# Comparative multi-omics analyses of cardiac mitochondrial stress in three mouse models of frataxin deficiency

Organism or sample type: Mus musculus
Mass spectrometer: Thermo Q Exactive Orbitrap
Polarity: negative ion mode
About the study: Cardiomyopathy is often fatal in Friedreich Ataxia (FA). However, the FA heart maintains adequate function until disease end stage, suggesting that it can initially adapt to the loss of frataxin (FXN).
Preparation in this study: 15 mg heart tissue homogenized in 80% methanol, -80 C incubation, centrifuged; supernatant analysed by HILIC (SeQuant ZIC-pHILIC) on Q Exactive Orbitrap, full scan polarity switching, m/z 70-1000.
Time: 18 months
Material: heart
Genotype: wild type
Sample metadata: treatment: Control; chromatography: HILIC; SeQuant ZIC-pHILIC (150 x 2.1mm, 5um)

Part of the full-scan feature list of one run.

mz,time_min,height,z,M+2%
141.012,7.98,3.6e4,-,-
352.090,7.98,3.2e4,-,-
366.033,7.98,2.9e4,-,-
203.030,7.98,2.5e4,-,-
325.065,8.00,2.5e4,-,-
242.065,8.00,2.2e4,-,-
448.037,8.00,2.1e4,-,-
195.906,8.02,2.6e4,-,-
381.008,8.02,2.5e4,-,-
425.040,8.02,2.4e4,-,-
119.031,8.02,2.4e4,-,-
177.033,8.02,2.1e4,-,-
290.945,8.04,5.4e4,-,-
263.111,8.04,3.9e4,-,-
434.108,8.04,3.0e4,-,-
280.978,8.04,2.7e4,-,-
187.109,8.04,2.7e4,-,-
469.029,8.04,2.2e4,-,-
463.010,8.04,2.2e4,-,-
365.031,8.07,1.5e5,-,-
263.040,8.07,1.1e5,-,-
150.019,8.07,4.4e4,-,-
529.037,8.07,4.0e4,-,-
232.037,8.07,3.3e4,-,-
157.012,8.07,3.3e4,-,-
410.987,8.07,2.6e4,-,-
173.957,8.07,2.5e4,-,-
177.957,8.07,2.1e4,-,-
187.032,8.09,1.5e5,-,-
447.034,8.09,8.8e4,-,-
328.984,8.09,6.1e4,-,-
185.012,8.09,5.0e4,-,-
345.015,8.09,4.9e4,-,-
239.066,8.09,4.4e4,-,-
269.979,8.09,4.0e4,-,-
283.041,8.09,3.3e4,-,-
217.083,8.09,2.9e4,-,-
114.936,8.11,8.7e4,-,-
211.009,8.11,4.3e4,-,-
298.989,8.11,4.2e4,-,-
172.018,8.11,2.5e4,-,-
231.036,8.13,2.8e5,-,-
261.046,8.13,2.4e5,-,-
89.045,8.13,1.9e5,-,-
270.975,8.13,1.7e5,-,-
296.073,8.13,1.4e5,-,-
143.046,8.13,1.3e5,-,-
89.017,8.13,1.2e5,-,-
174.002,8.13,1.1e5,-,-
287.989,8.13,1.1e5,-,-
146.082,8.13,8.5e4,-,-
186.975,8.13,7.0e4,-,-
192.998,8.13,6.7e4,-,-
343.049,8.13,6.2e4,-,-
128.072,8.13,5.9e4,-,-
271.051,8.13,5.5e4,-,-
217.012,8.13,5.4e4,-,-
323.109,8.13,4.9e4,-,-
215.128,8.13,4.8e4,-,-
328.045,8.13,4.4e4,-,-
203.014,8.13,2.4e4,-,-
233.078,8.15,2.5e5,-,-
269.054,8.15,1.7e5,-,-
300.112,8.15,1.4e5,-,-
293.033,8.15,1.2e5,-,-
291.057,8.15,1.2e5,-,-
164.072,8.15,5.9e4,-,-
126.998,8.15,5.8e4,-,-
133.031,8.15,4.9e4,-,-
337.015,8.15,2.3e4,-,-
125.001,8.17,1.7e5,-,-
71.014,8.17,1.6e5,-,-
281.051,8.17,1.4e5,-,-
146.983,8.17,1.0e5,-,-
88.821,8.17,9.2e4,-,-
114.024,8.17,8.3e4,-,-
289.986,8.17,5.4e4,-,-
148.980,8.17,5.2e4,-,-
277.024,8.17,2.7e4,-,-
208.054,8.17,2.6e4,-,-
373.060,8.17,2.2e4,-,-
129.017,8.19,1.1e5,-,-
925.708,8.19,7.4e4,-,-
159.030,8.19,5.2e4,-,-
247.013,8.19,5.2e4,-,-
223.009,8.21,4.4e4,-,-
258.075,8.23,1.4e5,-,-
94.972,8.23,1.1e5,-,-
127.004,8.23,7.7e4,-,-
181.009,8.23,7.3e4,-,-
187.001,8.23,5.6e4,-,-
280.067,8.23,5.4e4,-,-
299.006,8.23,4.5e4,-,-
262.098,8.23,2.3e4,-,-
122.025,8.25,1.7e5,-,-
305.023,8.25,1.2e5,-,-
285.094,8.25,9.8e4,-,-
313.039,8.25,9.0e4,-,-
89.010,8.25,7.8e4,-,-
89.040,8.25,5.1e4,-,-
